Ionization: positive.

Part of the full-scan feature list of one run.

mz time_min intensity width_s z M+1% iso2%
354.327 15.03 2.4e1 4 - - -
605.580 15.03 2.3e1 4 - - -
647.419 15.03 1.9e1 4 - - -
339.155 15.03 1.9e1 5 - - -
476.420 15.03 1.5e1 7 - - -
564.537 15.04 4.7e1 14 - - -
644.585 15.04 3.3e1 6 - - -
470.456 15.04 3.3e1 4 1 33 -
632.593 15.04 3.2e1 4 - - -
688.664 15.04 2.1e1 5 - - -
137.961 15.04 1.7e1 3 - - -
494.456 15.05 4.9e1 9 - - -
606.581 15.05 4.9e1 7 1 54 -
672.611 15.05 2.7e1 13 - - -
519.460 15.05 2.0e1 3 - - -
666.655 15.05 2.0e1 3 - - -
554.434 15.05 1.9e1 3 - - -
493.444 15.05 1.8e1 9 - - -
482.466 15.06 5.1e1 7 - - -
526.530 15.06 3.8e1 5 - - -
521.475 15.06 3.2e1 4 - - -
658.619 15.06 3.1e1 5 - - -
593.564 15.06 3.1e1 12 - - -
525.508 15.06 2.5e1 5 - - -
244.878 15.06 2.0e1 6 - - -
495.468 15.06 1.9e1 3 - - -
539.187 15.06 1.8e1 5 - - -
653.657 15.06 1.5e1 14 - - -
576.534 15.07 5.4e1 13 - - -
587.520 15.07 1.8e1 7 - - -
684.611 15.07 1.6e1 4 - - -
568.562 15.08 4.8e1 8 - - -
165.988 15.08 4.1e1 16 - - -
670.614 15.08 2.3e1 5 - - -
456.442 15.08 1.7e1 3 - - -
552.530 15.09 5.8e1 9 - - -
532.470 15.09 3.5e1 5 - - -
117.959 15.09 2.0e1 8 - - -
542.211 15.09 1.7e1 4 - - -
505.245 15.09 6.7e1 2 - - -
520.472 15.09 6.2e1 4 - - -
223.987 15.09 4.1e1 4 - - -
616.575 15.09 3.3e1 3 - - -
547.502 15.09 2.3e1 4 - - -
497.458 15.09 2.0e1 6 - - -
508.259 15.10 5.9e1 11 - - -
606.592 15.10 4.7e1 5 - - -
482.458 15.10 4.6e1 4 - - -
558.495 15.10 3.8e1 10 - - -
650.641 15.10 3.0e1 8 - - -
579.550 15.10 2.9e1 3 - - -
282.277 15.10 2.8e1 8 - - -
633.601 15.10 2.1e1 3 - - -
536.496 15.11 7.2e1 5 - - -
144.977 15.11 5.0e1 6 - - -
453.773 15.11 3.2e1 13 - - -
621.594 15.11 3.1e1 7 - - -
338.336 15.11 2.1e1 3 - - -
286.898 15.11 1.7e1 5 - - -
465.256 15.11 1.6e1 5 - - -
636.626 15.12 5.0e1 5 - - -
624.619 15.12 3.7e1 7 - - -
535.487 15.12 2.8e1 6 - - -
143.063 15.12 2.4e1 10 - - -
513.504 15.12 1.9e1 5 - - -
156.988 15.12 1.7e1 13 - - -
124.963 15.12 1.5e1 6 - - -
608.598 15.13 5.5e1 13 - - -
594.580 15.13 5.2e1 10 1 53 -
546.487 15.13 4.7e1 10 - - -
138.974 15.13 3.5e1 13 - - -
142.989 15.13 3.2e1 9 - - -
100.955 15.13 2.6e1 17 - - -
467.273 15.13 2.6e1 4 - - -
478.434 15.13 2.0e1 5 - - -
243.879 15.14 5.8e1 10 - - -
634.614 15.14 4.8e1 5 - - -
314.267 15.14 2.3e1 7 - - -
110.013 15.14 1.9e1 6 - - -
158.966 15.14 1.6e1 6 - - -
592.566 15.14 6.7e1 14 - - -
522.488 15.14 6.4e1 7 - - -
101.505 15.14 3.5e1 36 - - -
515.347 15.14 3.0e1 5 - - -
466.433 15.14 2.0e1 4 - - -
609.171 15.14 1.5e1 7 - - -
538.519 15.15 6.3e1 8 - - -
508.470 15.15 6.3e1 6 - - -
575.523 15.15 1.9e1 3 - - -
660.622 15.16 4.0e1 5 - - -
245.878 15.16 3.4e1 4 - - -
586.513 15.16 3.4e1 5 - - -
619.602 15.16 3.4e1 5 - - -
570.573 15.16 2.5e1 3 - - -
466.413 15.16 2.4e1 5 - - -
510.373 15.16 1.9e1 4 - - -
677.672 15.16 1.6e1 3 - - -
182.960 15.17 8.2e1 22 - - -
496.472 15.17 5.8e1 22 - - -
616.564 15.17 4.3e1 5 1 48 -
537.516 15.17 3.5e1 6 - - -
470.465 15.17 3.3e1 7 - - -
688.659 15.17 2.4e1 4 - - -
607.590 15.17 2.3e1 3 - - -
704.688 15.17 1.9e1 2 - - -
256.905 15.17 1.4e1 4 - - -
550.521 15.18 7.9e1 14 1 44 -
582.581 15.18 4.5e1 5 - - -
145.951 15.18 4.5e1 15 - - -
518.458 15.18 4.3e1 10 - - -
638.645 15.18 3.6e1 7 1 46 -
530.254 15.18 1.9e1 5 - - -
629.573 15.18 1.9e1 5 - - -
626.552 15.18 1.9e1 4 - - -
494.793 15.18 1.7e1 5 - - -
620.594 15.19 6.2e1 11 - - -
621.606 15.19 3.2e1 5 - - -
581.562 15.19 2.9e1 6 - - -
499.499 15.19 2.4e1 4 - - -
665.652 15.19 1.8e1 4 - - -
657.600 15.19 1.5e1 10 - - -
548.507 15.20 6.3e1 8 - - -
632.601 15.20 4.9e1 8 - - -
644.599 15.20 3.0e1 4 - - -
591.562 15.20 2.8e1 7 - - -
552.540 15.20 6.7e1 10 - - -
580.572 15.20 6.3e1 8 - - -
186.977 15.20 6.2e1 17 - - -
100.009 15.20 6.0e1 42 - - -
223.983 15.20 5.3e1 31 - - -
115.963 15.20 5.3e1 38 - - -
630.582 15.20 3.9e1 4 - - -
616.558 15.20 3.7e1 3 - - -
496.480 15.21 5.8e1 7 1 42 -
540.537 15.21 5.6e1 6 - - -
512.512 15.21 4.9e1 4 - - -
635.616 15.21 3.1e1 9 - - -
654.591 15.21 2.5e1 5 - - -
516.337 15.21 1.6e1 6 - - -
531.259 15.21 1.5e1 6 - - -
618.577 15.22 5.7e1 10 - - -
520.480 15.22 5.5e1 4 - - -
145.955 15.22 5.3e1 11 - - -
138.972 15.22 3.6e1 5 - - -
556.471 15.22 2.0e1 4 - - -
369.294 15.23 4.3e1 3 - - -
480.448 15.23 4.1e1 4 - - -
658.606 15.23 4.1e1 9 - - -
530.464 15.23 2.7e1 6 - - -
454.424 15.23 2.4e1 4 - - -
569.574 15.23 2.4e1 4 - - -
624.625 15.24 4.3e1 8 - - -
572.502 15.24 3.9e1 10 - - -
535.495 15.24 3.8e1 6 - - -
515.353 15.24 3.4e1 5 - - -
146.981 15.24 2.8e1 6 - - -
143.065 15.24 2.7e1 13 - - -
495.466 15.24 2.5e1 9 - - -
675.637 15.24 2.1e1 5 - - -
167.982 15.24 1.9e1 4 - - -
726.649 15.24 1.7e1 5 - - -
112.514 15.25 8.4e1 39 - - -
113.012 15.25 8.0e1 43 - - -
634.607 15.25 5.4e1 7 - - -
468.454 15.25 3.9e1 5 - - -
672.629 15.25 3.3e1 7 - - -
617.578 15.25 2.8e1 5 - - -
631.586 15.25 2.4e1 12 - - -
706.700 15.25 2.4e1 10 - - -
591.249 15.25 1.6e1 4 - - -
241.879 15.25 1.4e1 5 - - -
576.539 15.25 6.8e1 10 - - -
560.501 15.25 6.0e1 13 - - -
529.238 15.25 5.7e1 13 - - -
520.470 15.25 5.6e1 4 - - -
532.466 15.25 4.7e1 7 - - -
664.654 15.25 3.9e1 6 - - -
692.673 15.25 2.9e1 5 - - -
528.523 15.25 2.8e1 5 - - -
645.604 15.25 2.2e1 12 - - -
698.638 15.25 1.4e1 5 - - -
552.531 15.26 8.0e1 7 - - -
482.463 15.26 4.6e1 8 - - -
369.287 15.26 4.5e1 10 - - -
142.990 15.26 4.4e1 10 - - -
101.007 15.26 4.0e1 20 - - -
553.549 15.26 3.1e1 5 - - -
413.273 15.26 2.8e1 7 - - -
608.591 15.27 6.3e1 7 - - -
103.956 15.27 2.3e1 13 - - -
454.437 15.27 2.1e1 4 - - -
313.894 15.27 1.7e1 4 - - -
124.960 15.27 1.4e1 4 - - -
618.589 15.28 5.3e1 4 - - -
551.523 15.28 3.9e1 5 - - -
547.483 15.28 2.0e1 5 - - -
562.520 15.29 7.4e1 7 - - -
508.257 15.29 5.6e1 10 - - -
568.562 15.29 5.0e1 4 - - -
146.978 15.29 3.7e1 6 - - -
